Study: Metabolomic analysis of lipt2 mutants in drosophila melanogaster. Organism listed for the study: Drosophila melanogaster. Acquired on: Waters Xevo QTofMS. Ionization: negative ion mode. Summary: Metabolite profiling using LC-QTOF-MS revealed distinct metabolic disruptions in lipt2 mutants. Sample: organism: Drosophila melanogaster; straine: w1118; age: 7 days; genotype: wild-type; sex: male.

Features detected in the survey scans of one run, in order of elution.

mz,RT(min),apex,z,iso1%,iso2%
157.992,5.33,2.3e1,-,-,-
92.930,5.33,8.1e0,-,-,-
192.958,5.33,7.0e0,-,-,-
114.059,5.33,3.0e0,-,-,-
132.947,5.34,2.6e1,-,-,-
128.003,5.34,5.1e0,-,-,-
202.023,5.34,2.0e0,-,-,-
396.966,5.35,1.1e1,-,-,-
89.022,5.35,9.9e0,-,-,-
134.941,5.36,1.7e1,-,-,-
112.983,5.38,1.6e1,-,-,-
194.956,5.38,3.0e0,-,-,-
181.070,5.39,1.5e1,-,-,-
190.022,5.40,1.7e1,-,-,-
360.986,5.40,1.2e1,-,-,-
112.899,5.40,6.1e0,-,-,-
134.943,5.41,1.9e1,-,-,-
202.981,5.41,1.5e1,-,-,-
240.969,5.41,1.2e1,-,-,-
159.542,5.41,3.0e0,-,-,-
117.022,5.42,1.2e1,-,-,-
135.890,5.43,6.1e0,-,-,-
118.971,5.45,8.1e0,-,-,-
108.900,5.46,2.0e1,-,-,-
147.063,5.46,1.4e1,-,-,-
170.830,5.46,1.1e1,-,-,-
174.828,5.47,7.1e0,-,-,-
142.018,5.48,1.6e1,-,-,-
74.940,5.48,1.3e1,-,-,-
201.798,5.48,3.0e0,-,-,-
160.851,5.48,3.0e0,-,-,-
159.940,5.49,1.7e1,-,-,-
190.017,5.50,2.6e1,-,-,-
116.929,5.50,1.7e1,-,-,-
192.964,5.50,7.1e0,-,-,-
168.839,5.52,1.0e1,-,-,-
199.812,5.53,6.1e0,-,-,-
201.798,5.53,3.0e0,-,-,-
202.095,5.55,1.7e1,1,12,-
134.942,5.55,1.6e1,-,-,-
